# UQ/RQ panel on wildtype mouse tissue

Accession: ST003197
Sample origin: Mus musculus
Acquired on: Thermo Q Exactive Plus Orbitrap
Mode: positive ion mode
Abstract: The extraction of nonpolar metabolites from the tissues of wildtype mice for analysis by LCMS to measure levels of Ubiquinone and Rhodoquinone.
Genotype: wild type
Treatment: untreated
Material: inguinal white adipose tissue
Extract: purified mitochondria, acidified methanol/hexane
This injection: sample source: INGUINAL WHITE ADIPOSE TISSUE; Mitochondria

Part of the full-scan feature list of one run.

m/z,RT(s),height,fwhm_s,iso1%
746.551,378,1.4e4,6,-
613.610,379,2.8e4,15,-
677.469,379,2.3e4,8,-
659.515,379,1.6e4,6,-
721.494,379,1.5e4,7,-
744.588,379,1.5e4,16,-
674.504,379,1.4e4,6,-
739.697,379,1.3e4,7,-
735.526,379,1.3e4,16,-
881.775,379,5.5e4,9,50
621.439,379,3.9e4,26,-
642.501,379,3.3e4,19,-
912.724,379,2.5e4,7,-
730.707,379,1.6e4,6,-
731.711,379,1.3e4,4,-
600.486,380,3.8e4,7,-
669.420,380,2.9e4,11,-
719.542,380,1.3e4,27,-
625.399,381,3.6e4,55,-
717.711,381,2.5e4,7,57
829.735,381,1.5e4,10,-
762.766,381,1.4e4,29,-
855.751,381,5.4e4,11,-
734.745,381,3.2e4,15,56
673.525,381,1.6e4,47,-
716.553,382,3.1e4,111,-
954.862,382,2.4e4,13,-
661.503,382,2.4e4,28,-
925.238,382,1.3e4,6,-
804.778,382,1.2e4,11,-
650.437,382,1.9e4,14,-
645.496,382,1.8e4,9,-
679.482,383,3.3e4,54,-
876.802,383,3.2e4,7,-
732.557,383,2.6e4,44,-
884.689,383,2.5e4,8,-
751.523,383,1.7e4,4,-
699.405,383,1.3e4,17,-
871.715,384,3.4e4,7,-
686.425,384,3.2e4,4,-
883.672,384,3.0e4,6,-
856.758,384,2.9e4,12,-
938.725,384,2.3e4,10,-
726.451,384,1.7e4,5,-
635.462,384,3.4e4,237,-
704.514,384,2.2e4,10,-
742.609,384,1.4e4,6,-
832.633,384,1.4e4,20,-
706.513,385,1.3e4,12,-
642.601,386,1.6e4,14,-
707.476,386,1.3e4,4,-
933.692,387,3.2e4,6,-
799.690,387,2.6e4,7,59
835.569,387,2.0e4,6,-
618.632,387,1.8e4,28,54
609.598,387,1.4e4,10,-
936.686,387,4.5e4,18,-
907.668,387,4.3e4,3,-
815.655,387,3.4e4,3,-
630.620,387,2.9e4,58,-
912.713,387,2.8e4,9,-
810.550,387,2.6e4,179,-
726.463,387,2.5e4,12,-
632.646,387,2.4e4,43,-
649.434,387,2.4e4,17,-
608.605,387,2.1e4,22,-
791.552,387,2.0e4,20,-
744.580,387,1.9e4,54,-
677.474,387,1.6e4,4,-
747.536,387,1.5e4,4,-
840.657,387,1.4e4,3,-
858.667,387,1.4e4,9,-
890.807,387,1.4e4,9,-
669.430,388,2.3e4,8,-
795.732,388,2.0e4,7,-
700.557,388,1.6e4,32,-
775.572,388,1.5e4,17,-
659.510,388,1.4e4,30,-
761.573,388,1.3e4,3,-
654.609,389,4.3e4,38,-
938.706,389,2.2e4,9,95
753.515,389,2.2e4,33,-
767.532,389,2.1e4,76,-
796.543,389,2.0e4,9,-
738.550,389,1.7e4,5,-
811.572,389,1.7e4,50,-
777.581,389,1.5e4,45,-
733.543,389,1.4e4,22,-
883.666,389,4.0e4,7,-
880.633,389,3.2e4,2,-
686.617,389,2.4e4,6,52
683.646,389,2.1e4,4,-
753.507,389,2.0e4,7,-
629.502,389,1.9e4,50,-
774.583,389,1.8e4,38,-
866.679,389,1.7e4,4,-
705.513,389,1.5e4,47,-
749.543,389,1.4e4,20,-
653.623,389,1.2e4,7,-
636.589,390,5.4e4,25,48
910.683,390,4.1e4,12,-
943.722,390,3.5e4,3,-
884.681,390,3.3e4,12,-
871.732,390,3.3e4,6,-
915.680,390,2.9e4,10,56
652.632,390,2.9e4,21,-
882.656,390,2.6e4,4,-
726.455,390,2.6e4,13,-
934.693,390,2.3e4,17,-
619.428,390,1.9e4,46,-
854.584,390,1.4e4,38,-
813.614,390,1.3e4,4,-
694.633,390,3.9e4,27,-
972.740,390,3.3e4,21,65
731.491,391,1.6e4,7,-
617.474,392,1.3e4,2,-
976.836,392,1.3e4,4,-
832.805,392,1.3e4,30,-
650.615,392,1.3e4,4,-
682.636,393,3.8e4,26,-
624.597,393,3.0e4,28,-
836.589,393,1.6e4,9,-
653.630,393,1.3e4,22,-
695.637,393,1.9e4,23,-
932.743,393,1.4e4,4,-
611.576,394,4.8e4,12,-
944.729,394,2.0e4,6,-
988.718,394,1.9e4,10,78
928.820,394,1.8e4,13,-
775.580,394,1.4e4,5,-
749.549,394,1.3e4,4,-
913.796,395,3.0e4,9,-
796.527,395,2.3e4,34,-
817.467,395,1.8e4,22,-
751.538,395,1.5e4,8,-
790.588,395,1.4e4,47,-
688.525,395,3.5e4,191,-
914.828,395,3.3e4,9,-
943.709,395,2.7e4,6,60
871.744,395,2.4e4,12,-
981.804,395,2.1e4,12,86
938.729,395,1.5e4,2,-
717.559,395,1.5e4,10,-
748.551,396,2.3e4,115,-
976.853,396,1.5e4,4,92
912.819,397,5.5e4,8,-
949.691,397,3.0e4,9,-
835.583,397,2.1e4,34,-
933.712,397,6.0e4,8,62
880.626,397,4.9e4,12,-
918.713,397,4.7e4,8,-
885.686,397,3.9e4,18,-
863.626,397,1.9e4,23,-
689.524,397,1.9e4,23,-
861.599,397,1.5e4,7,-
619.435,397,1.5e4,20,-
915.833,397,1.4e4,7,-
884.688,398,3.3e4,6,-
889.820,398,2.7e4,6,-
916.829,398,1.4e4,5,-
936.709,398,3.0e4,4,-
943.699,398,2.3e4,8,-
703.403,398,2.2e4,8,-
832.643,398,1.5e4,4,-
975.764,399,2.7e4,10,-
788.608,399,2.2e4,47,-
951.688,400,3.3e4,6,-
841.695,400,2.6e4,6,-
616.587,400,2.3e4,22,-
890.821,400,2.1e4,4,-
863.792,400,2.4e4,8,50
617.468,400,2.0e4,38,-
936.695,400,1.9e4,9,-
604.613,400,1.3e4,31,-
750.522,401,2.6e4,34,-
808.743,401,2.1e4,8,58
738.543,401,1.8e4,22,-
976.776,401,1.3e4,6,-
615.586,401,4.6e4,24,-
974.756,401,3.8e4,9,-
951.869,401,3.1e4,4,-
683.639,401,2.1e4,28,-
731.484,401,1.7e4,4,-
693.471,401,1.5e4,17,-
661.492,401,1.4e4,8,-
952.829,402,2.3e4,10,70
819.597,402,1.5e4,23,67
950.830,403,4.2e4,4,-
934.689,403,1.8e4,7,-
625.600,403,1.3e4,26,-
788.897,404,1.6e4,20,-
963.715,405,5.6e4,10,77
883.656,405,2.5e4,6,-
645.503,405,2.2e4,36,-
713.444,405,2.0e4,39,-
727.458,405,2.0e4,7,-
693.457,405,1.5e4,4,-
706.508,405,1.4e4,18,-
939.700,406,2.5e4,5,-
973.744,406,2.2e4,19,-
990.730,406,1.9e4,7,75
689.532,406,1.6e4,8,-
621.444,406,3.5e4,52,-
892.684,406,2.9e4,7,-
773.436,406,2.6e4,7,-
669.434,406,2.3e4,19,-
865.668,406,2.3e4,10,-
751.522,406,2.3e4,20,-
677.472,406,2.2e4,25,-
796.529,406,2.0e4,10,-
633.456,406,1.7e4,25,-
746.559,406,1.5e4,31,-
889.668,406,1.3e4,4,-
707.487,406,1.3e4,14,-
913.701,407,2.7e4,5,-
669.423,407,2.5e4,23,-
841.676,407,1.8e4,4,76
719.548,407,1.7e4,12,-
762.771,407,1.4e4,14,-
647.468,408,1.4e4,14,-
611.579,408,2.4e4,4,-
904.843,409,3.1e4,10,-
791.557,409,1.9e4,9,-
648.469,409,1.9e4,20,-
936.719,409,1.8e4,12,-
811.559,409,1.6e4,5,-
747.536,409,1.3e4,21,-
686.543,410,2.3e4,26,-
956.878,410,2.0e4,7,-
836.584,410,1.5e4,60,-
712.696,410,1.4e4,5,55
957.862,410,1.4e4,7,-
797.549,410,1.4e4,27,-
661.505,411,2.2e4,28,-
773.428,411,2.1e4,6,-
651.441,411,1.5e4,11,-
857.767,413,2.0e4,8,-
649.441,413,2.3e4,17,-
753.509,413,2.1e4,44,-
915.701,413,1.8e4,8,-
853.175,413,1.8e4,10,68
619.436,413,1.7e4,7,-
967.695,413,1.6e4,6,-
819.596,413,1.4e4,4,-
749.547,414,1.4e4,23,-
929.837,414,1.3e4,3,-
873.722,414,1.3e4,8,-
990.736,414,1.3e4,16,-
639.411,414,1.7e4,22,-
656.522,414,1.5e4,33,67
735.524,414,1.4e4,18,-
874.649,414,1.3e4,2,-
775.572,415,1.5e4,28,-
612.504,416,1.5e4,84,-
851.797,416,2.9e4,10,-
673.520,416,1.3e4,5,-
622.438,416,1.3e4,24,-
687.546,417,1.4e4,38,-
600.471,417,3.9e4,193,-
899.739,417,3.0e4,2,-
883.658,417,2.6e4,4,-
732.548,417,2.4e4,7,-
640.608,417,2.3e4,10,-
940.722,417,1.7e4,6,-
693.471,417,1.6e4,17,-
647.460,417,1.5e4,7,-
945.715,417,1.5e4,6,87
619.436,417,1.4e4,13,-
650.438,417,1.4e4,14,-
912.699,418,4.7e4,11,-
792.586,418,2.0e4,15,76
682.492,419,1.6e4,7,-
927.821,419,2.0e4,16,-
953.838,419,1.2e4,5,-
652.631,420,2.3e4,7,46
629.504,420,1.4e4,7,-
656.523,420,1.3e4,3,-
935.711,421,5.2e4,6,53
892.676,421,3.5e4,10,-
939.702,421,3.4e4,20,-
915.677,421,3.0e4,7,-
649.437,421,2.0e4,4,-
841.675,421,1.9e4,9,-
811.562,421,1.6e4,6,-
904.733,421,1.6e4,15,-
967.693,421,1.4e4,5,-
858.669,421,1.3e4,13,-
957.794,421,2.1e4,9,-
605.409,421,1.4e4,5,-
615.585,422,5.3e4,32,-
638.616,422,3.7e4,7,-
750.519,422,2.4e4,12,-
611.619,422,2.0e4,28,-
928.857,422,1.7e4,7,-
942.702,422,1.4e4,6,-
647.471,422,1.4e4,9,-
872.755,422,2.6e4,2,-
714.647,422,2.4e4,6,47
863.611,422,1.6e4,10,-
689.522,423,1.7e4,39,-
878.732,423,1.7e4,16,-
731.487,424,1.8e4,6,-
710.666,424,1.4e4,10,-
717.557,424,1.3e4,4,-
898.752,425,4.2e4,6,-
781.747,425,3.0e4,8,-
872.774,425,2.8e4,14,-
973.759,425,2.2e4,14,62
792.595,425,2.0e4,4,-
832.632,425,1.4e4,12,-
943.698,425,2.1e4,14,-
677.483,425,1.8e4,9,-
934.689,425,1.6e4,14,-
776.788,426,3.5e4,9,49
732.560,426,2.1e4,7,-
773.447,426,1.8e4,13,65
753.520,426,1.8e4,7,-
759.759,427,1.4e4,10,-
933.678,427,3.1e4,17,-
726.456,427,2.5e4,24,-
877.727,427,2.1e4,5,-
703.400,427,2.1e4,6,-
804.819,427,2.0e4,12,58
782.746,427,1.8e4,10,-
866.673,427,1.8e4,15,-
666.473,427,1.7e4,6,-
889.663,427,1.6e4,25,-
791.545,427,1.6e4,10,-
837.590,427,1.4e4,13,-
733.547,427,1.3e4,26,-
977.730,427,1.3e4,7,-
914.832,428,5.5e4,7,-
915.851,428,3.0e4,6,-
908.681,428,1.9e4,6,-
659.511,428,1.5e4,13,-
775.578,428,1.5e4,32,-
717.553,428,1.3e4,12,-
903.746,429,1.9e4,6,-
787.592,429,1.7e4,7,-
881.654,429,1.6e4,7,-
951.703,429,3.3e4,8,74
710.513,430,2.8e4,31,-
916.848,430,2.8e4,10,36
659.516,430,1.4e4,6,-
686.432,430,4.0e4,26,-
912.715,430,4.0e4,10,68
948.733,430,1.8e4,7,-
814.630,430,1.7e4,6,-
731.487,430,1.6e4,10,-
791.557,430,1.5e4,5,-
682.486,431,1.7e4,23,-
887.708,431,1.5e4,7,-
677.479,431,1.4e4,4,-
703.415,431,1.3e4,22,-
953.699,432,2.1e4,10,55
961.723,432,1.3e4,10,-
907.685,432,2.3e4,8,72
661.506,433,1.9e4,8,-
885.703,433,4.4e4,15,56
925.698,433,3.3e4,10,50
877.717,433,2.5e4,7,-
793.599,433,2.0e4,19,-
915.684,433,1.9e4,10,-
837.773,433,1.8e4,9,-
863.623,433,1.5e4,31,-
674.505,433,1.3e4,46,-
857.691,434,3.7e4,10,63
841.731,435,4.7e4,6,62
945.724,435,1.6e4,17,-
639.616,435,1.3e4,15,-
926.682,435,2.0e4,5,-
792.599,435,1.9e4,10,-
843.705,435,1.8e4,8,-
787.590,435,1.5e4,12,-
836.770,436,3.1e4,9,-
858.674,437,2.3e4,14,-
632.648,437,1.8e4,29,-
879.606,437,1.4e4,9,-
878.726,437,1.4e4,3,-
669.423,437,1.8e4,10,-
839.635,437,1.6e4,27,-
947.736,437,1.6e4,9,-
719.542,438,1.3e4,12,-
643.518,438,1.5e4,105,-
790.586,438,1.4e4,18,-
762.562,439,1.8e4,18,-
944.709,440,1.4e4,17,-
721.498,440,1.4e4,22,-
746.564,440,1.4e4,4,-
626.665,441,3.8e4,13,45
705.512,441,1.5e4,64,-
799.571,441,1.3e4,4,-
916.686,442,1.3e4,10,-
951.769,443,2.8e4,7,-
791.552,443,1.9e4,31,-
731.492,443,1.4e4,8,-
693.473,443,1.3e4,10,-
930.853,443,5.9e4,10,-
965.726,443,5.0e4,17,-
992.743,443,2.9e4,14,58
